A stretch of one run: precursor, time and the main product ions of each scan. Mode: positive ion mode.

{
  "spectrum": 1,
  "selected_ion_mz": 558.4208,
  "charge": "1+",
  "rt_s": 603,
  "mz": [58.937, 83.046, 97.122, 99.070, 102.085, 113.155, 117.026, 119.149, 123.070, 124.098, 133.169, 155.965, 175.122, 181.139, 184.085, 195.017, 197.110, 201.956, 216.075, 233.157, 272.232, 335.017, 344.148, 389.088, 449.447, 460.230, 526.008, 540.123],
  "y": [100, 22, 19, 15, 23, 17, 73, 23, 35, 29, 15, 18, 35, 20, 20, 13, 18, 22, 13, 37, 13, 22, 18, 13, 13, 16, 23, 32]
}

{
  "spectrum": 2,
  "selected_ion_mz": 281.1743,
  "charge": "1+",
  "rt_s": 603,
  "mz": [56.965, 69.099, 73.017, 81.108, 83.040, 84.975, 90.995, 97.088, 106.992, 109.087, 111.048, 115.019, 117.118, 123.034, 133.022, 135.140, 150.965, 163.032, 164.060, 164.958, 177.060, 221.083, 225.048, 235.047, 263.132, 264.958, 266.851, 267.191],
  "y": [24, 15, 15, 14, 10, 12, 17, 9, 12, 13, 12, 21, 100, 28, 22, 26, 11, 51, 58, 57, 8, 12, 11, 10, 21, 17, 16, 13]
}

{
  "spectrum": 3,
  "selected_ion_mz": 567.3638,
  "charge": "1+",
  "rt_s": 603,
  "mz": [80.994, 84.074, 123.082, 159.067, 166.122, 202.151, 228.027, 251.772, 283.688, 284.154, 285.102, 308.953, 324.208, 367.031, 385.022, 406.213, 425.787, 426.212, 426.662, 445.236, 467.127, 467.479, 485.266, 511.187, 526.403, 535.160, 549.065, 567.361],
  "y": [2, 7, 10, 1, 5, 17, 1, 1, 1, 8, 3, 1, 2, 2, 2, 4, 9, 6, 2, 1, 1, 1, 24, 1, 28, 1, 1, 100]
}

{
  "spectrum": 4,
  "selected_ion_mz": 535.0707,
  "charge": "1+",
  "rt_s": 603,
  "mz": [61.896, 84.095, 102.035, 123.103, 166.170, 184.239, 202.019, 221.149, 225.141, 227.025, 234.256, 239.103, 241.169, 255.230, 284.228, 284.957, 299.237, 334.706, 335.178, 349.040, 370.146, 406.143, 406.655, 439.993, 476.347, 485.334, 517.257, 517.777],
  "y": [100, 38, 46, 40, 20, 15, 36, 19, 32, 12, 11, 25, 16, 11, 15, 21, 16, 49, 17, 14, 22, 16, 13, 37, 13, 32, 12, 27]
}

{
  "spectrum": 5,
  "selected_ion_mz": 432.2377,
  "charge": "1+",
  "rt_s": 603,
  "mz": [68.931, 73.963, 81.100, 99.127, 102.135, 106.968, 107.987, 117.056, 117.984, 119.105, 120.105, 121.042, 123.125, 129.052, 133.161, 134.047, 135.099, 136.075, 184.164, 202.081, 217.049, 218.074, 284.280, 284.808, 318.056, 324.186, 414.263, 415.198],
  "y": [7, 2, 3, 4, 4, 7, 2, 7, 4, 100, 28, 2, 10, 3, 6, 3, 46, 12, 3, 4, 3, 4, 3, 3, 2, 2, 6, 3]
}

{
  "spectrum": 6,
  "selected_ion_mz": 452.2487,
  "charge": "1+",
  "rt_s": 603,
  "mz": [56.951, 81.000, 83.992, 85.058, 96.958, 98.966, 101.026, 102.114, 114.977, 124.109, 143.151, 145.054, 158.939, 165.097, 184.080, 202.135, 216.129, 246.172, 250.198, 284.112, 284.786, 345.257, 356.141, 381.187, 384.708, 391.927, 416.254, 434.260],
  "y": [26, 31, 20, 21, 51, 73, 26, 39, 18, 39, 54, 25, 17, 20, 37, 95, 63, 22, 35, 26, 100, 17, 33, 17, 18, 49, 24, 18]
}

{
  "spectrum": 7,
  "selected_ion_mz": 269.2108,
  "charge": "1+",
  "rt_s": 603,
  "mz": [54.944, 56.962, 68.971, 70.997, 81.040, 83.078, 85.085, 95.122, 97.070, 99.084, 105.038, 109.124, 111.092, 121.003, 123.059, 125.008, 135.106, 146.998, 149.039, 151.062, 153.049, 159.118, 165.086, 181.166, 195.173, 209.111, 241.128, 251.179],
  "y": [33, 11, 5, 5, 7, 7, 5, 5, 6, 100, 3, 7, 4, 6, 9, 3, 4, 3, 3, 3, 3, 3, 6, 4, 6, 6, 4, 10]
}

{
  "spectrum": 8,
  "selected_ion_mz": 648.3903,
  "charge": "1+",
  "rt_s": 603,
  "mz": [84.027, 85.969, 102.063, 123.090, 133.059, 184.020, 202.077, 216.024, 256.231, 284.140, 285.173, 306.009, 323.924, 325.708, 391.700, 397.796, 425.659, 434.284, 447.736, 485.256, 496.227, 497.863, 505.407, 511.783, 526.143, 548.335, 629.444, 630.020],
  "y": [12, 16, 27, 33, 12, 19, 100, 18, 16, 27, 24, 18, 12, 41, 17, 14, 12, 18, 18, 15, 15, 16, 12, 12, 12, 85, 13, 12]
}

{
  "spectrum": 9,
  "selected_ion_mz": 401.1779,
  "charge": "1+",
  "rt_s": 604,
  "mz": [56.990, 80.955, 83.969, 102.006, 119.106, 120.913, 123.118, 137.006, 143.036, 181.016, 184.095, 189.097, 193.205, 195.062, 197.090, 201.183, 202.114, 211.069, 253.052, 254.810, 255.231, 284.096, 313.236, 327.147, 329.950, 341.306, 355.259, 383.311],
  "y": [13, 17, 17, 14, 13, 24, 100, 52, 34, 20, 20, 15, 24, 17, 48, 14, 47, 34, 17, 17, 39, 22, 24, 23, 24, 19, 18, 28]
}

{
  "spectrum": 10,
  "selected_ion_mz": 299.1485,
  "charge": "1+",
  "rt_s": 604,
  "mz": [55.050, 56.956, 69.015, 81.029, 82.975, 85.004, 95.025, 107.140, 109.072, 110.949, 114.893, 117.093, 123.090, 129.027, 133.060, 135.134, 162.996, 163.965, 165.018, 195.073, 202.124, 211.056, 238.999, 253.203, 281.086, 281.792, 282.935, 299.144],
  "y": [1, 2, 4, 2, 1, 2, 2, 3, 1, 2, 1, 11, 2, 1, 1, 5, 5, 4, 21, 3, 1, 1, 1, 1, 100, 1, 2, 16]
}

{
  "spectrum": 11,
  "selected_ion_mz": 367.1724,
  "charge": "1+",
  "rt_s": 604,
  "mz": [56.968, 59.001, 81.056, 83.057, 84.017, 85.009, 121.038, 123.088, 144.973, 164.959, 166.180, 193.153, 195.024, 197.050, 202.064, 203.008, 205.043, 226.094, 234.974, 237.117, 243.947, 251.282, 279.045, 284.932, 293.089, 307.198, 321.045, 349.170],
  "y": [3, 8, 4, 2, 3, 5, 3, 10, 3, 3, 2, 3, 3, 2, 7, 100, 2, 8, 3, 3, 15, 2, 2, 4, 5, 4, 2, 8]
}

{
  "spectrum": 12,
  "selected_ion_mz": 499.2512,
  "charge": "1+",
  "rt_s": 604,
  "mz": [102.057, 123.102, 124.118, 130.038, 133.162, 137.062, 142.972, 159.159, 166.187, 177.021, 181.073, 202.118, 216.079, 236.954, 242.170, 245.060, 250.126, 255.089, 285.166, 291.045, 298.128, 309.230, 324.180, 369.284, 391.828, 392.271, 399.138, 439.179],
  "y": [43, 100, 20, 21, 15, 13, 13, 14, 17, 13, 12, 61, 86, 19, 13, 15, 13, 25, 56, 16, 36, 12, 16, 12, 12, 54, 12, 14]
}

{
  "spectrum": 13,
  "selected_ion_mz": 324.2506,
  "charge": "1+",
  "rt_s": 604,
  "mz": [56.953, 58.907, 66.971, 81.062, 84.008, 85.031, 88.067, 97.080, 99.055, 101.037, 102.077, 115.062, 122.153, 123.047, 131.089, 142.997, 145.065, 147.059, 160.043, 193.167, 202.146, 224.051, 243.080, 247.259, 250.178, 260.087, 261.322, 306.205],
  "y": [6, 11, 7, 33, 12, 7, 4, 7, 4, 8, 9, 9, 4, 18, 4, 4, 22, 3, 3, 3, 31, 3, 3, 3, 100, 3, 4, 13]
}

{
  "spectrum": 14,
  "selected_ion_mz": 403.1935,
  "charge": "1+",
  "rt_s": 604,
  "mz": [99.068, 100.029, 123.101, 143.082, 149.073, 167.044, 171.090, 184.147, 193.127, 197.064, 202.139, 221.087, 222.055, 225.059, 226.050, 227.070, 239.158, 240.078, 255.104, 258.215, 284.351, 295.121, 296.060, 299.145, 300.043, 314.163, 329.093, 385.008],
  "y": [100, 25, 79, 16, 26, 18, 21, 20, 16, 24, 46, 25, 41, 70, 72, 17, 28, 32, 29, 22, 21, 30, 55, 16, 29, 19, 18, 16]
}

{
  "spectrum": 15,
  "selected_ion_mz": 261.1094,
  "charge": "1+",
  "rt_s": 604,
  "mz": [80.992, 83.082, 95.059, 97.129, 108.996, 112.971, 123.050, 131.073, 133.009, 134.908, 137.112, 145.046, 147.110, 148.962, 155.088, 159.044, 163.042, 164.951, 187.189, 197.083, 201.103, 203.154, 215.257, 219.015, 225.097, 233.102, 242.821, 243.124],
  "y": [63, 100, 42, 48, 44, 46, 55, 41, 88, 47, 45, 62, 39, 49, 45, 68, 56, 87, 53, 44, 77, 40, 37, 96, 58, 67, 47, 72]
}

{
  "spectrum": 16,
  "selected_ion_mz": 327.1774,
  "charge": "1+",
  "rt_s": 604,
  "mz": [56.910, 66.989, 95.053, 99.014, 100.076, 109.089, 121.075, 123.092, 125.133, 137.019, 143.105, 152.992, 163.013, 163.983, 164.862, 174.921, 181.075, 195.120, 197.101, 202.071, 215.012, 229.092, 233.014, 250.856, 253.138, 267.053, 281.052, 309.162],
  "y": [9, 10, 12, 100, 6, 7, 15, 20, 5, 7, 5, 12, 11, 10, 5, 17, 5, 6, 7, 8, 7, 5, 14, 5, 4, 6, 5, 11]
}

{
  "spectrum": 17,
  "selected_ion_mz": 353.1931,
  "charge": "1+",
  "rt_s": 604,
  "mz": [56.996, 80.990, 83.035, 95.034, 98.956, 100.041, 109.036, 121.064, 123.095, 137.094, 145.006, 161.148, 162.960, 164.971, 173.034, 181.045, 189.062, 193.104, 195.050, 199.036, 202.048, 213.147, 215.212, 223.010, 230.011, 279.123, 295.084, 335.102],
  "y": [16, 18, 21, 14, 55, 16, 23, 20, 62, 18, 16, 17, 20, 46, 14, 21, 100, 20, 18, 13, 32, 20, 15, 20, 15, 24, 32, 36]
}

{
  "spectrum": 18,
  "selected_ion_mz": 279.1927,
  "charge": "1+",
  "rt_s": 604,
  "mz": [56.928, 58.936, 60.903, 68.992, 81.033, 83.081, 85.037, 87.104, 107.106, 109.128, 111.066, 121.081, 123.051, 133.126, 135.066, 137.010, 149.029, 163.070, 167.020, 201.066, 203.077, 205.022, 219.083, 221.115, 223.020, 233.046, 237.041, 261.194],
  "y": [13, 4, 2, 3, 3, 2, 1, 4, 2, 2, 1, 2, 3, 4, 2, 2, 100, 2, 1, 3, 1, 2, 8, 2, 1, 1, 2, 2]
}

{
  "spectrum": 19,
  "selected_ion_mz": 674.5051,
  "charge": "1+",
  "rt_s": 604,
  "mz": [80.963, 85.994, 97.049, 99.036, 102.063, 115.111, 117.128, 120.990, 123.067, 183.921, 202.049, 233.062, 284.191, 340.253, 341.185, 372.253, 373.108, 374.080, 427.077, 444.002, 467.327, 469.393, 497.301, 523.900, 530.659, 574.420, 589.240, 627.357],
  "y": [23, 32, 48, 35, 58, 59, 100, 32, 76, 71, 32, 40, 44, 27, 23, 43, 25, 28, 23, 22, 28, 27, 27, 32, 22, 46, 23, 22]
}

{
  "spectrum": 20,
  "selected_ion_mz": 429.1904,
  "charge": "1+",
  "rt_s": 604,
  "mz": [68.967, 81.005, 83.117, 84.050, 95.044, 98.947, 105.117, 111.062, 119.096, 120.082, 123.124, 129.034, 133.063, 133.995, 135.032, 146.961, 149.040, 150.035, 159.036, 176.113, 184.143, 202.025, 216.138, 242.121, 266.233, 298.083, 359.006, 359.917],
  "y": [9, 10, 3, 5, 3, 4, 3, 4, 59, 31, 29, 3, 69, 43, 5, 5, 4, 4, 10, 5, 7, 3, 100, 5, 3, 3, 3, 8]
}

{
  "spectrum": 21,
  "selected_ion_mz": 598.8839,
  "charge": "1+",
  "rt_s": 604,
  "mz": [81.055, 84.076, 166.079, 170.124, 184.149, 202.033, 216.197, 246.125, 284.221, 285.209, 328.317, 334.794, 335.266, 356.953, 407.229, 417.701, 418.777, 426.300, 426.743, 447.722, 448.446, 476.739, 477.155, 485.271, 526.351, 528.359, 548.756, 568.462],
  "y": [19, 46, 20, 20, 43, 100, 24, 62, 34, 33, 21, 24, 33, 22, 21, 26, 19, 24, 18, 26, 34, 86, 16, 26, 37, 15, 22, 30]
}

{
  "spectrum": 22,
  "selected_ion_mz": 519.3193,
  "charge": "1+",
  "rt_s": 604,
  "mz": [84.102, 100.123, 102.064, 123.147, 128.131, 135.940, 167.052, 180.990, 184.216, 197.030, 202.109, 218.144, 225.105, 239.044, 298.963, 334.697, 375.758, 376.309, 383.214, 403.164, 409.364, 419.209, 445.155, 451.225, 453.365, 456.349, 483.269, 501.329],
  "y": [7, 9, 100, 22, 5, 14, 7, 5, 21, 5, 6, 6, 5, 7, 20, 9, 6, 13, 8, 7, 6, 31, 5, 9, 5, 16, 51, 7]
}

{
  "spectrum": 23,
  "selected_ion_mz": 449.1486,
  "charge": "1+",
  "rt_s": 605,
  "mz": [56.998, 80.970, 83.050, 119.125, 120.088, 123.113, 133.131, 134.128, 135.070, 136.076, 150.970, 152.017, 184.179, 260.949, 306.266, 337.057, 393.126, 414.072],
  "y": [3, 1, 4, 8, 5, 2, 5, 2, 7, 3, 3, 2, 2, 1, 2, 72, 100, 2]
}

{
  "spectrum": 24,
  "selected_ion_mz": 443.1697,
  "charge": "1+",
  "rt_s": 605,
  "mz": [69.028, 73.021, 74.033, 80.926, 102.091, 119.097, 123.049, 133.020, 137.090, 147.004, 149.037, 156.016, 167.001, 177.064, 179.018, 181.006, 184.178, 194.981, 197.108, 202.093, 221.116, 237.186, 239.073, 255.029, 284.929, 295.119, 298.987, 369.133],
  "y": [11, 9, 14, 12, 13, 29, 49, 100, 11, 13, 33, 10, 22, 8, 12, 10, 11, 10, 15, 10, 70, 10, 92, 12, 9, 9, 19, 10]
}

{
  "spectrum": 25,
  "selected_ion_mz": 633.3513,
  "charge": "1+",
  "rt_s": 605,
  "mz": [81.054, 84.087, 123.068, 135.982, 159.049, 166.057, 202.115, 216.139, 245.097, 284.246, 284.797, 285.161, 298.186, 325.762, 367.102, 383.285, 384.680, 391.707, 419.148, 425.777, 426.391, 432.770, 453.275, 485.191, 526.329, 533.395, 567.500, 597.330],
  "y": [10, 20, 62, 11, 7, 12, 93, 100, 7, 36, 14, 15, 13, 23, 9, 9, 15, 17, 29, 29, 19, 31, 7, 22, 55, 42, 12, 8]
}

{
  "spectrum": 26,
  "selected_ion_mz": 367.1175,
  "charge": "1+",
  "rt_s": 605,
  "mz": [56.965, 58.893, 81.060, 84.076, 84.935, 102.062, 123.078, 143.023, 145.079, 148.969, 164.982, 166.118, 179.037, 189.037, 193.126, 202.188, 203.083, 205.060, 226.030, 244.001, 251.171, 284.983, 293.152, 303.953, 307.209, 321.132, 331.188, 349.204],
  "y": [4, 8, 4, 6, 5, 3, 11, 4, 5, 3, 3, 3, 3, 2, 4, 6, 100, 3, 19, 30, 3, 5, 4, 3, 5, 3, 3, 5]
}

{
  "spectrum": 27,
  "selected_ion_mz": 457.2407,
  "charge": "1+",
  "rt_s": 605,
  "mz": [80.976, 97.049, 102.048, 119.048, 120.962, 123.137, 133.091, 135.129, 137.040, 143.096, 184.078, 193.141, 194.951, 197.124, 200.188, 202.020, 209.178, 234.203, 246.080, 265.129, 273.114, 284.308, 285.309, 335.240, 341.148, 371.075, 384.740, 439.147],
  "y": [20, 11, 45, 25, 11, 100, 36, 13, 37, 11, 24, 15, 13, 21, 34, 34, 15, 17, 21, 11, 12, 11, 15, 14, 11, 12, 13, 10]
}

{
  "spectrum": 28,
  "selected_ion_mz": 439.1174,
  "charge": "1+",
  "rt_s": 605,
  "mz": [71.033, 81.009, 121.045, 123.067, 137.085, 143.163, 145.112, 146.916, 148.889, 182.179, 202.129, 209.062, 225.214, 240.919, 251.110, 265.132, 284.223, 284.810, 307.118, 309.165, 324.136, 339.204, 345.084, 374.387, 375.309, 377.293, 379.084, 421.146],
  "y": [7, 9, 100, 30, 10, 10, 9, 8, 13, 8, 16, 13, 10, 10, 13, 10, 8, 12, 6, 9, 7, 12, 78, 7, 9, 9, 7, 71]
}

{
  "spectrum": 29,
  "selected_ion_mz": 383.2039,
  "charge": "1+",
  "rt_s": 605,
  "mz": [66.947, 81.066, 84.102, 95.107, 109.141, 121.035, 123.034, 137.057, 164.988, 181.046, 184.131, 191.005, 195.030, 197.029, 201.954, 203.059, 213.063, 216.039, 219.072, 241.821, 242.176, 252.948, 267.123, 285.135, 295.079, 323.163, 327.073, 347.049],
  "y": [19, 19, 24, 17, 48, 38, 100, 34, 19, 21, 17, 16, 17, 18, 51, 53, 18, 40, 24, 24, 16, 16, 29, 20, 34, 22, 19, 22]
}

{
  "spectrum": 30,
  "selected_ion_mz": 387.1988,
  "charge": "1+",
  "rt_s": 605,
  "mz": [120.953, 123.013, 137.047, 139.094, 142.985, 149.024, 151.021, 167.019, 181.017, 183.064, 195.149, 197.041, 221.082, 223.038, 225.108, 226.043, 227.097, 239.129, 241.040, 245.180, 246.027, 255.104, 299.063, 301.062, 313.170, 326.988, 331.094, 369.281],
  "y": [18, 59, 29, 18, 24, 28, 14, 16, 15, 23, 17, 32, 22, 31, 57, 22, 100, 34, 35, 15, 17, 42, 25, 16, 15, 17, 19, 36]
}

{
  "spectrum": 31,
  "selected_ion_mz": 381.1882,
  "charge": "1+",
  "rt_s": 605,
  "mz": [54.953, 80.973, 83.044, 84.106, 98.981, 102.067, 110.999, 121.057, 123.096, 124.110, 133.012, 143.012, 145.004, 177.105, 184.210, 193.104, 196.922, 202.055, 233.018, 251.037, 261.023, 284.187, 293.115, 307.298, 317.818, 321.270, 334.963, 363.293],
  "y": [28, 32, 31, 27, 31, 47, 23, 68, 100, 24, 25, 31, 30, 29, 28, 85, 26, 75, 29, 24, 23, 25, 34, 43, 35, 66, 24, 50]
}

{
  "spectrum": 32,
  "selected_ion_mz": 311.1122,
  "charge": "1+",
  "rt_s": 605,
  "mz": [57.015, 69.001, 72.982, 81.006, 83.014, 85.068, 91.043, 95.112, 97.115, 102.015, 109.063, 111.125, 121.073, 123.160, 133.107, 137.057, 146.963, 149.038, 162.925, 165.050, 221.098, 225.072, 227.093, 237.129, 239.056, 251.179, 265.054, 293.192],
  "y": [12, 7, 20, 8, 6, 7, 19, 5, 5, 5, 5, 8, 5, 17, 7, 6, 13, 4, 6, 6, 89, 40, 8, 7, 100, 8, 6, 11]
}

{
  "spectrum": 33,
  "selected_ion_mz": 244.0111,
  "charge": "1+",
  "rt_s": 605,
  "mz": [54.977, 57.002, 68.962, 73.083, 80.971, 82.954, 85.046, 88.089, 95.034, 97.111, 99.070, 101.090, 107.011, 109.004, 111.069, 113.097, 115.093, 144.106, 144.989, 146.048, 162.072, 188.051, 189.012, 200.147, 211.119, 218.024, 228.076, 229.143],
  "y": [37, 12, 41, 24, 13, 30, 22, 16, 13, 16, 34, 33, 12, 13, 17, 13, 100, 10, 12, 24, 15, 10, 14, 10, 11, 30, 32, 13]
}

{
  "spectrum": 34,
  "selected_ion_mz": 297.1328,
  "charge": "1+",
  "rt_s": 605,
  "mz": [55.006, 57.018, 69.000, 73.040, 81.058, 83.067, 85.032, 91.052, 94.984, 97.064, 105.085, 107.124, 109.035, 111.059, 121.030, 123.124, 133.052, 135.174, 150.951, 165.046, 225.082, 226.193, 227.025, 229.039, 279.103, 281.080, 283.074, 297.134],
  "y": [6, 6, 6, 6, 7, 5, 4, 7, 5, 4, 4, 4, 4, 6, 5, 6, 100, 3, 3, 17, 8, 3, 21, 4, 6, 3, 5, 25]
}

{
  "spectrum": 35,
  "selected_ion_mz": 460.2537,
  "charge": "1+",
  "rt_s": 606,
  "mz": [102.084, 118.995, 124.086, 128.957, 133.039, 146.999, 149.011, 150.005, 159.047, 162.876, 166.085, 166.999, 168.053, 184.048, 202.108, 216.144, 221.139, 222.193, 225.061, 226.175, 239.197, 240.118, 246.113, 299.053, 299.994, 328.183, 346.145, 360.060],
  "y": [28, 41, 10, 12, 36, 16, 22, 13, 15, 12, 10, 16, 11, 11, 32, 96, 12, 11, 25, 11, 24, 11, 100, 14, 21, 17, 9, 26]
}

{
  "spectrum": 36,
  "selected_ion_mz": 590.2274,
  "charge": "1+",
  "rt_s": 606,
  "mz": [81.017, 84.060, 87.997, 95.045, 97.071, 123.130, 123.998, 142.025, 145.144, 183.946, 195.140, 201.995, 247.077, 256.901, 273.031, 284.780, 285.314, 320.175, 383.184, 390.201, 423.986, 426.379, 449.377, 461.193, 528.267, 544.350, 549.001, 572.234],
  "y": [2, 3, 14, 2, 2, 9, 2, 100, 2, 2, 2, 6, 3, 2, 2, 5, 2, 3, 2, 2, 3, 3, 3, 2, 2, 2, 6, 3]
}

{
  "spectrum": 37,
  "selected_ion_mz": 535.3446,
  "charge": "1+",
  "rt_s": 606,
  "mz": [61.960, 84.091, 102.046, 123.060, 124.064, 166.115, 167.082, 184.150, 202.052, 212.965, 225.149, 284.160, 284.738, 305.852, 325.795, 326.283, 327.110, 334.665, 335.116, 370.129, 371.313, 439.139, 439.953, 467.078, 468.779, 476.233, 485.247, 517.225],
  "y": [79, 42, 71, 64, 18, 23, 16, 36, 44, 15, 33, 15, 56, 23, 20, 21, 15, 44, 19, 32, 16, 20, 100, 15, 20, 19, 44, 45]
}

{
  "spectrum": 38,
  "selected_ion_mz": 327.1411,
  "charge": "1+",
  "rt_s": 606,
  "mz": [56.993, 81.067, 82.991, 84.005, 85.032, 95.076, 99.018, 121.068, 123.057, 137.016, 153.072, 162.971, 163.962, 164.936, 175.016, 195.196, 197.165, 202.124, 215.094, 227.221, 228.084, 228.977, 233.042, 251.004, 253.072, 263.164, 267.114, 309.161],
  "y": [7, 5, 6, 6, 5, 10, 100, 10, 16, 8, 16, 8, 13, 7, 13, 5, 7, 7, 6, 5, 5, 5, 19, 11, 8, 5, 7, 16]
}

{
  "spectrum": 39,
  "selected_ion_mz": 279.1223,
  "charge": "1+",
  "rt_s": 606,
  "mz": [56.949, 60.913, 68.963, 71.021, 80.965, 82.978, 86.976, 95.063, 97.106, 105.001, 107.082, 109.034, 111.061, 121.086, 123.085, 133.121, 134.974, 136.950, 148.993, 161.066, 163.056, 165.061, 167.014, 201.126, 203.065, 219.124, 221.147, 223.070],
  "y": [13, 4, 2, 2, 3, 2, 3, 2, 2, 2, 2, 3, 1, 3, 3, 4, 1, 1, 100, 1, 1, 2, 1, 2, 1, 6, 2, 2]
}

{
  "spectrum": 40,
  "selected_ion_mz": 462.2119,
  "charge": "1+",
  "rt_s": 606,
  "mz": [68.967, 72.943, 90.986, 100.084, 111.082, 119.110, 123.083, 128.998, 133.055, 135.006, 147.045, 149.025, 166.980, 184.060, 202.056, 222.951, 225.065, 227.056, 279.209, 292.973, 297.110, 298.090, 311.172, 341.071, 343.003, 359.008, 429.028, 445.130],
  "y": [4, 11, 11, 3, 4, 7, 7, 3, 15, 3, 9, 13, 8, 3, 4, 4, 5, 2, 3, 3, 4, 4, 3, 17, 4, 100, 32, 4]
}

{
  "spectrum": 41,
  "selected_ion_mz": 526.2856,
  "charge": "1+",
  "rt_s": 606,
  "mz": [81.100, 84.107, 100.047, 102.051, 123.136, 128.145, 166.100, 184.191, 202.138, 225.202, 234.163, 284.127, 284.800, 285.256, 301.966, 325.796, 334.676, 347.682, 375.778, 376.432, 385.129, 406.271, 426.261, 434.788, 456.361, 467.435, 476.306, 485.316],
  "y": [4, 17, 5, 76, 20, 4, 5, 33, 24, 4, 5, 14, 15, 5, 5, 20, 38, 6, 100, 4, 5, 3, 12, 4, 17, 3, 56, 14]
}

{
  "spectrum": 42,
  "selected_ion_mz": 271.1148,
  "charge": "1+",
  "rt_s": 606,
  "mz": [56.959, 69.073, 81.110, 88.062, 95.077, 96.983, 99.003, 105.130, 109.118, 120.968, 123.076, 130.112, 130.973, 133.019, 142.016, 145.051, 147.141, 153.035, 159.132, 161.154, 165.019, 171.106, 197.150, 211.215, 213.130, 215.144, 228.937, 253.137],
  "y": [66, 23, 50, 27, 49, 25, 26, 29, 41, 43, 54, 24, 30, 27, 23, 32, 25, 33, 45, 24, 27, 41, 100, 39, 48, 32, 25, 94]
}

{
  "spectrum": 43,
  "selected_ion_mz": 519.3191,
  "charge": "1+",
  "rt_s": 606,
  "mz": [74.095, 97.070, 100.033, 102.129, 103.088, 104.111, 110.898, 119.091, 123.126, 124.104, 133.116, 134.980, 136.023, 137.148, 184.054, 202.060, 203.166, 216.122, 250.135, 299.249, 300.123, 313.079, 355.171, 420.179, 425.048, 484.183, 484.510, 493.716],
  "y": [22, 14, 12, 100, 18, 12, 10, 17, 49, 16, 20, 13, 21, 13, 33, 25, 15, 21, 14, 11, 12, 21, 11, 18, 16, 27, 29, 15]
}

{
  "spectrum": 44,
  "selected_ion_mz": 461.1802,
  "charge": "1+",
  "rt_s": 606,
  "mz": [68.987, 119.143, 123.022, 129.075, 133.066, 146.980, 148.936, 151.027, 167.159, 183.090, 197.082, 202.086, 216.086, 217.175, 221.040, 225.133, 226.976, 238.978, 241.017, 246.029, 247.110, 255.056, 269.048, 278.997, 297.002, 301.219, 329.097, 443.047],
  "y": [10, 17, 25, 14, 100, 18, 19, 13, 10, 11, 10, 15, 17, 16, 10, 15, 24, 14, 10, 16, 12, 20, 10, 13, 18, 20, 21, 13]
}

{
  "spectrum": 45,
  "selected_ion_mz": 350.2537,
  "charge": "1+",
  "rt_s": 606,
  "mz": [57.936, 66.933, 81.053, 84.013, 84.969, 95.079, 96.994, 98.918, 102.111, 104.958, 109.097, 114.955, 119.150, 123.134, 133.050, 135.058, 143.102, 145.084, 159.030, 171.110, 184.203, 202.087, 209.213, 215.912, 216.225, 250.196, 324.126, 331.965],
  "y": [10, 10, 23, 11, 7, 12, 9, 15, 15, 11, 8, 13, 13, 52, 27, 9, 72, 17, 25, 100, 29, 74, 13, 13, 26, 25, 10, 9]
}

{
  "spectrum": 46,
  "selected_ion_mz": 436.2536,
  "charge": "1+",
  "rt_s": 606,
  "mz": [56.957, 58.024, 68.997, 81.106, 83.051, 85.100, 95.127, 97.021, 99.054, 101.009, 102.104, 109.054, 113.052, 117.127, 123.111, 141.085, 184.043, 202.149, 203.166, 209.205, 251.151, 285.076, 312.078, 336.231, 401.234, 408.052, 418.235, 419.231],
  "y": [33, 21, 22, 46, 18, 37, 23, 47, 59, 22, 85, 33, 75, 40, 100, 53, 45, 60, 26, 72, 31, 19, 21, 39, 24, 21, 41, 21]
}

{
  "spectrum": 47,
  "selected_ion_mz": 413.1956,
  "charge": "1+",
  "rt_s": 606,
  "mz": [57.042, 81.071, 83.038, 94.957, 102.036, 111.047, 118.988, 123.113, 129.007, 133.022, 135.093, 142.893, 147.050, 170.997, 184.137, 193.173, 202.095, 223.089, 225.007, 227.202, 239.160, 251.052, 267.166, 283.047, 285.126, 301.178, 325.092, 395.212],
  "y": [12, 24, 15, 12, 24, 28, 34, 78, 16, 100, 14, 42, 17, 13, 16, 14, 42, 24, 14, 12, 15, 17, 43, 16, 14, 32, 17, 29]
}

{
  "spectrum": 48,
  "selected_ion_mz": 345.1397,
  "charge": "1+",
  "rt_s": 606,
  "mz": [57.015, 80.983, 84.120, 95.063, 101.010, 121.021, 123.069, 137.077, 143.018, 144.915, 164.954, 166.097, 169.121, 178.907, 183.079, 184.101, 193.050, 197.009, 201.015, 202.209, 222.065, 245.191, 271.179, 284.105, 284.805, 285.176, 289.025, 327.200],
  "y": [9, 12, 17, 8, 8, 16, 46, 8, 13, 12, 7, 11, 10, 10, 9, 13, 9, 23, 100, 26, 24, 7, 11, 10, 7, 13, 7, 10]
}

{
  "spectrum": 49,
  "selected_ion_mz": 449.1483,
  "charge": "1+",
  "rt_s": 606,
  "mz": [56.978, 69.047, 83.033, 84.061, 87.967, 95.086, 97.088, 98.966, 112.993, 119.111, 120.036, 123.125, 133.083, 134.945, 143.084, 151.102, 198.158, 202.014, 210.972, 284.266, 284.803, 334.926, 337.147, 338.092, 355.072, 393.058, 394.082, 415.116],
  "y": [5, 3, 5, 3, 4, 3, 4, 13, 4, 7, 4, 11, 4, 5, 4, 3, 3, 9, 4, 4, 3, 3, 36, 54, 5, 29, 100, 3]
}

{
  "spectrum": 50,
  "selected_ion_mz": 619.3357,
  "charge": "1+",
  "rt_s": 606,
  "mz": [81.080, 84.118, 101.950, 120.911, 123.027, 124.023, 136.066, 136.932, 144.914, 162.094, 202.125, 216.040, 234.105, 253.071, 285.060, 324.075, 334.748, 369.219, 383.139, 419.167, 445.378, 449.455, 484.891, 511.213, 527.176, 547.936, 583.469, 601.309],
  "y": [19, 19, 22, 13, 67, 12, 24, 13, 17, 16, 100, 22, 14, 12, 13, 11, 13, 14, 36, 85, 17, 11, 22, 12, 11, 11, 32, 27]
}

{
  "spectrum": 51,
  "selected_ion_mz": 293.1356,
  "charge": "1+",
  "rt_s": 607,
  "mz": [57.038, 58.003, 59.027, 81.023, 101.027, 102.075, 111.045, 121.148, 123.139, 135.126, 137.079, 143.089, 145.012, 146.984, 149.027, 165.011, 173.092, 189.120, 191.100, 193.037, 202.103, 205.038, 218.969, 232.910, 234.933, 250.965, 265.170, 275.213],
  "y": [24, 12, 11, 28, 100, 55, 10, 14, 83, 9, 10, 28, 30, 12, 15, 14, 9, 8, 9, 28, 57, 9, 8, 8, 16, 10, 12, 33]
}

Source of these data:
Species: Homo sapiens
MS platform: Orbitrap Eclipse
Material: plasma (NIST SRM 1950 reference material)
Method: MS/MS in quadrupole linear ion trap
Dataset: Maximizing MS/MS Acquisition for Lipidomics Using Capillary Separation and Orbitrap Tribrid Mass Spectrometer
